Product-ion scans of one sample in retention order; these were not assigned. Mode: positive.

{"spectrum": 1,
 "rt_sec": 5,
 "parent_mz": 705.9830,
 "productMz": [602.0191, 644.0100, 645.0159, 705.9739],
 "height": [18, 100, 13, 30]}

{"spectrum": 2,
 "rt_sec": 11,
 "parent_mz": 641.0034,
 "productMz": [602.0226],
 "height": [100]}

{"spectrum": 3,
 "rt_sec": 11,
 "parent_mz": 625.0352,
 "productMz": [477.9892, 540.0059, 622.0286, 623.0317],
 "height": [4, 11, 100, 18]}

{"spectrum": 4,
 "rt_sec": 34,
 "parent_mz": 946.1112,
 "productMz": [325.0888, 326.0906, 365.1031, 583.1771, 644.0099, 645.0157],
 "height": [100, 14, 9, 4, 47, 9]}

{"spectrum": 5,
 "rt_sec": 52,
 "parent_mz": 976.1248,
 "productMz": [355.1006, 356.1027, 644.0104, 645.0101],
 "height": [100, 16, 33, 7]}

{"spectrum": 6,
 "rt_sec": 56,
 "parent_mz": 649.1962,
 "productMz": [163.0625, 201.0370, 310.1262, 509.1477, 649.1941],
 "height": [4, 4, 11, 4, 100]}

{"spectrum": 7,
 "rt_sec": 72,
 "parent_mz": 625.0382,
 "productMz": [477.9893, 540.0057, 622.0289, 623.0316],
 "height": [4, 11, 100, 18]}

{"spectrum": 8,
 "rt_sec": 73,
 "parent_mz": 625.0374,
 "productMz": [540.0063, 622.0288, 623.0317],
 "height": [11, 100, 18]}

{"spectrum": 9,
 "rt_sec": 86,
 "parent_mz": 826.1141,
 "productMz": [188.0703, 203.0514, 205.0968, 622.0289, 623.0309, 644.0071],
 "height": [30, 6, 10, 100, 14, 4]}

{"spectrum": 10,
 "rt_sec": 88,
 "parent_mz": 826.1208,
 "productMz": [188.0699, 189.0752, 203.0531, 205.0953, 622.0288, 623.0317],
 "height": [36, 4, 4, 13, 100, 15]}

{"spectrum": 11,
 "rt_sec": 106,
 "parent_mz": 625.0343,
 "productMz": [477.9892, 540.0062, 622.0284, 623.0315],
 "height": [5, 11, 100, 18]}

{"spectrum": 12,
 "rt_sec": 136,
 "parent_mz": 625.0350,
 "productMz": [477.9889, 540.0054, 622.0285, 623.0319],
 "height": [4, 11, 100, 17]}

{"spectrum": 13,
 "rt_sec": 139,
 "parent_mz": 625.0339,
 "productMz": [477.9888, 540.0057, 622.0288, 623.0321],
 "height": [4, 11, 100, 18]}

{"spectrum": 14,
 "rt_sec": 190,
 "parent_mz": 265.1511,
 "productMz": [117.0332, 120.0801, 122.0716, 123.0425, 145.0279, 146.0311, 149.0589, 175.0765, 177.0542, 178.0564],
 "height": [28, 5, 6, 13, 78, 9, 13, 4, 100, 7]}

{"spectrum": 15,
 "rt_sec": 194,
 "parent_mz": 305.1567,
 "productMz": [195.0911, 196.0942, 206.0835, 207.0901, 285.1245, 286.1229, 305.1546],
 "height": [100, 12, 4, 10, 26, 5, 5]}

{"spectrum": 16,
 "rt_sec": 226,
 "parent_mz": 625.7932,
 "productMz": [477.9917, 535.7612, 536.2623, 536.7646, 540.0052, 541.0104, 616.7864, 617.2881, 617.7911, 622.0289, 623.0317, 624.0335],
 "height": [5, 20, 10, 4, 10, 9, 27, 19, 9, 54, 100, 19]}

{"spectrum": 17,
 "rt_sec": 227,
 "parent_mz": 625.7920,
 "productMz": [413.9764, 477.9922, 540.0067, 541.0085, 616.7864, 622.0286, 623.0316, 624.0344],
 "height": [4, 5, 10, 9, 5, 50, 100, 18]}

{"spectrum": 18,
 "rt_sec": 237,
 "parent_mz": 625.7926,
 "productMz": [157.0240, 393.9721, 477.9914, 535.7600, 536.2639, 536.7602, 540.0057, 541.0086, 592.3829, 616.7870, 617.2886, 617.7909, 622.0279, 623.0315, 624.0353],
 "height": [4, 5, 6, 25, 17, 5, 10, 10, 5, 40, 26, 7, 56, 100, 17]}

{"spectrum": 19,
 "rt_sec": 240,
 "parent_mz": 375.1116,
 "productMz": [105.0010, 123.0109, 151.0061, 152.0078, 169.0160, 170.0181, 187.0274, 188.0305, 205.0382, 263.0555, 281.0665, 299.0776],
 "height": [8, 4, 100, 5, 98, 4, 87, 7, 42, 5, 8, 9]}

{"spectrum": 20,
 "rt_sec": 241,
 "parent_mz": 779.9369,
 "productMz": [70.0670, 86.0970, 157.0223, 198.1255, 203.1023, 204.1050, 212.1037, 226.1171, 243.1075, 283.0943, 291.0601, 300.1209, 317.1476, 339.2043, 340.1598, 340.2009, 355.2446, 523.3684, 525.2318, 542.2579, 543.2586, 551.3679, 552.3654, 678.8938, 679.3961, 679.8905, 776.4803, 779.9424],
 "height": [7, 8, 28, 7, 100, 6, 8, 31, 7, 12, 7, 8, 26, 11, 36, 6, 10, 12, 7, 33, 13, 46, 18, 6, 10, 8, 7, 16]}

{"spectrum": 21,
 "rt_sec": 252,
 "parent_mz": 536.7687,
 "productMz": [112.0755, 527.7630, 528.2644, 528.7661, 529.2676],
 "height": [10, 100, 60, 20, 4]}

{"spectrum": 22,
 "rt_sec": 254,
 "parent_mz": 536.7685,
 "productMz": [112.0748, 527.7623, 528.2657, 528.7648, 529.2691],
 "height": [8, 100, 68, 27, 5]}

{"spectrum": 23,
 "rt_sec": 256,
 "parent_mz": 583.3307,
 "productMz": [135.0034, 558.0155, 583.3280],
 "height": [5, 18, 100]}

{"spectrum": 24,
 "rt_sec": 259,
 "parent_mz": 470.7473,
 "productMz": [123.0780, 140.1082, 162.1271, 163.1310, 180.1375, 347.0905, 380.7183, 391.1774, 432.3468, 452.7405, 453.2398, 461.7419, 462.2432, 462.7387, 463.2502, 467.1430, 470.7479],
 "height": [7, 14, 27, 8, 4, 8, 4, 6, 8, 10, 9, 60, 47, 11, 6, 8, 100]}

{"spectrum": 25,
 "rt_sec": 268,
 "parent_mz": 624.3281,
 "productMz": [477.9893, 540.0059, 622.0288],
 "height": [4, 12, 100]}

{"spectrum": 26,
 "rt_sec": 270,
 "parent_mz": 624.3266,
 "productMz": [540.0056, 622.0286],
 "height": [11, 100]}

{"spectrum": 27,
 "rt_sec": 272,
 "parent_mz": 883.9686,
 "productMz": [136.0740, 147.0755, 173.1290, 201.1230, 202.1271, 217.1336, 227.1037, 235.1419, 244.1292, 245.1313, 261.1222, 263.1378, 300.1922, 301.1929, 463.2551, 502.2765, 560.3086, 652.3387, 652.8416, 733.8727, 734.3765, 816.4361, 883.9697],
 "height": [5, 11, 18, 55, 6, 11, 6, 5, 100, 18, 5, 4, 60, 10, 9, 6, 5, 6, 7, 6, 7, 7, 14]}

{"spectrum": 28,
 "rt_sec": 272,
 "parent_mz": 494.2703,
 "productMz": [169.0206, 220.9353, 494.2699],
 "height": [5, 7, 100]}

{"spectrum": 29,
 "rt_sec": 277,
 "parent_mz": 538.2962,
 "productMz": [363.0616, 538.2952],
 "height": [5, 100]}

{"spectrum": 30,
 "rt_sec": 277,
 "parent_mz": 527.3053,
 "productMz": [109.0995, 124.1099, 127.0398, 131.0899, 132.9847, 133.0925, 145.0475, 159.1163, 165.0930, 431.0782, 456.1959, 461.7538, 462.2401, 518.7571, 519.2547, 519.7631],
 "height": [19, 20, 18, 18, 19, 22, 22, 20, 19, 18, 59, 24, 18, 100, 91, 55]}

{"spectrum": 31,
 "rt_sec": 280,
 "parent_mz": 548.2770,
 "productMz": [133.0874, 163.1224, 164.1275, 467.2529, 539.2719, 539.7683, 545.2823, 548.2778],
 "height": [6, 79, 5, 4, 24, 18, 6, 100]}

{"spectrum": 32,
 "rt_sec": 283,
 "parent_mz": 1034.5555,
 "productMz": [255.2098, 1034.5497],
 "height": [5, 100]}

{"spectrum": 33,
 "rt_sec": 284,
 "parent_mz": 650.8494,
 "productMz": [70.0639, 120.0796, 133.0594, 136.0764, 155.0818, 173.1283, 183.1495, 201.1234, 213.0857, 217.1290, 230.1135, 231.1157, 232.1191, 245.1269, 252.1340, 263.1410, 298.1760, 300.1924, 301.1910, 337.2237, 338.2267, 365.2180, 366.2244, 399.2027, 484.2921, 581.3351, 594.3191, 609.3410],
 "height": [6, 6, 7, 5, 23, 17, 13, 50, 15, 8, 100, 18, 6, 11, 11, 8, 5, 31, 7, 36, 5, 30, 7, 8, 8, 5, 9, 10]}

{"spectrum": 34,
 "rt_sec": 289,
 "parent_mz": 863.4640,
 "productMz": [147.0758, 173.1297, 201.1229, 244.1290, 245.1314, 300.1906, 337.2221, 365.2186, 609.3369, 655.3403],
 "height": [12, 5, 6, 100, 14, 10, 5, 7, 6, 8]}

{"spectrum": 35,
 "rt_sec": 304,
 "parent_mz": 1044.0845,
 "productMz": [148.0599, 245.1132, 246.1171, 308.1976, 342.1816, 355.1611, 373.1704, 427.2686, 455.2665, 472.2939, 583.3242, 584.3306, 638.3543, 827.4307, 828.4341, 829.4360, 865.4827, 1032.6091, 1033.6089],
 "height": [8, 100, 9, 5, 9, 8, 8, 4, 10, 7, 32, 11, 4, 36, 15, 5, 6, 9, 5]}

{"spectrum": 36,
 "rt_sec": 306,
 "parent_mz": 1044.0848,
 "productMz": [148.0614, 209.0936, 245.1128, 246.1176, 308.1954, 342.1855, 355.1582, 373.1713, 409.2439, 455.2673, 472.2912, 555.3277, 583.3221, 584.3282, 638.3490, 682.3978, 827.4268, 828.4343, 829.4274, 865.4778, 1032.6134, 1033.6163],
 "height": [7, 4, 100, 16, 4, 7, 8, 9, 4, 11, 5, 5, 33, 14, 10, 6, 36, 19, 6, 5, 9, 5]}

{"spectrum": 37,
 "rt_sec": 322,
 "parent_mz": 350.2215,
 "productMz": [91.0556, 107.0875, 109.0980, 119.0850, 125.0918, 133.1027, 155.1067, 173.1175, 211.0637, 229.0750, 247.0836, 251.0914, 269.1082, 287.1172, 333.1790],
 "height": [32, 26, 26, 43, 29, 28, 100, 27, 95, 60, 92, 53, 47, 37, 82]}

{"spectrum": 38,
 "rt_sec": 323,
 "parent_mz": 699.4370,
 "productMz": [229.0774, 311.1972, 351.1932, 369.1956, 370.1977, 371.2027, 387.2066, 388.2097, 417.2754, 644.0365, 699.4390],
 "height": [6, 5, 8, 100, 27, 6, 70, 19, 5, 6, 15]}

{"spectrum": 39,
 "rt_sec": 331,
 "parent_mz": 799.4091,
 "productMz": [181.0805, 799.4073],
 "height": [5, 100]}

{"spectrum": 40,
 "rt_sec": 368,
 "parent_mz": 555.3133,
 "productMz": [104.1068, 375.2536, 499.2436, 519.3354, 553.2970, 555.3138],
 "height": [11, 9, 13, 3, 41, 100]}

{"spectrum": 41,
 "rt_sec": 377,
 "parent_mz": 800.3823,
 "productMz": [106.0667, 122.0586, 140.0692, 152.0708, 170.0834, 188.0896, 220.0382, 294.0741, 335.2567, 336.2603, 350.1436, 458.2687, 536.2785, 537.2731, 554.2866, 555.2938, 556.2925, 584.2999, 602.2968, 603.3208, 747.3644],
 "height": [5, 7, 12, 13, 6, 16, 15, 12, 92, 28, 9, 8, 37, 7, 100, 25, 7, 15, 8, 11, 7]}

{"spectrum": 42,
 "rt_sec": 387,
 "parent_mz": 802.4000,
 "productMz": [220.0371, 221.0402, 250.0455, 337.2729, 338.2774, 339.2826, 430.1086, 437.1899, 556.3018, 557.3082, 802.3898],
 "height": [27, 5, 5, 100, 25, 6, 4, 4, 16, 5, 4]}

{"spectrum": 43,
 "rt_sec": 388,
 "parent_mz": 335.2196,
 "productMz": [194.0048, 195.1009, 229.0751, 294.2470, 335.2160],
 "height": [6, 12, 8, 11, 100]}

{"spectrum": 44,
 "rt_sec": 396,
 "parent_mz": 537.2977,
 "productMz": [104.1072, 146.9813, 335.2595, 481.2320, 482.2379],
 "height": [41, 24, 16, 100, 17]}

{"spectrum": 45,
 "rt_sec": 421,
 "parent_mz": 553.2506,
 "productMz": [124.9388, 167.9795, 198.9737, 216.9812, 337.2712, 437.2016, 459.1805, 461.2041, 462.2029, 463.2073, 498.2506, 553.2520],
 "height": [5, 4, 95, 5, 6, 8, 8, 100, 15, 7, 12, 39]}

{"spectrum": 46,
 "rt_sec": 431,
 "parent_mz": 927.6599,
 "productMz": [317.1786, 318.1805, 335.1899, 336.1919, 341.2070, 353.2000, 354.2053, 371.2079, 595.4031, 596.4085, 597.4197, 613.4117, 614.4192, 631.4220, 632.4300],
 "height": [52, 10, 100, 18, 22, 49, 12, 5, 43, 15, 4, 19, 6, 20, 7]}

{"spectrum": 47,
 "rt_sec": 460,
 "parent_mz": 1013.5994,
 "productMz": [683.3597, 684.3654, 1011.5881, 1013.6031],
 "height": [5, 3, 4, 100]}

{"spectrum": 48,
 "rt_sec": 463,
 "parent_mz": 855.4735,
 "productMz": [337.2767, 413.2126, 531.4019, 532.4112, 675.4338, 676.4488, 855.4721],
 "height": [13, 5, 20, 7, 6, 8, 100]}

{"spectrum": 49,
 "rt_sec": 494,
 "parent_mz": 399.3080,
 "productMz": [133.9716, 311.2926, 379.3118, 399.3083],
 "height": [5, 10, 5, 100]}

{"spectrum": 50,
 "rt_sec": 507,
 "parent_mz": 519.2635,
 "productMz": [184.0742, 307.1180, 363.1749, 364.1765, 459.2487, 519.2615],
 "height": [40, 6, 11, 8, 5, 100]}

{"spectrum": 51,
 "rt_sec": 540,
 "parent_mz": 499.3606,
 "productMz": [156.9845, 184.0739, 499.3618],
 "height": [6, 5, 100]}

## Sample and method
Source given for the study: food metagenome
Mass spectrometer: maXis
Run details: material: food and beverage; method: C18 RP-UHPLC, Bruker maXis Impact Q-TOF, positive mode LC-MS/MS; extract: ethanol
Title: Global Foodomics dataset 3500
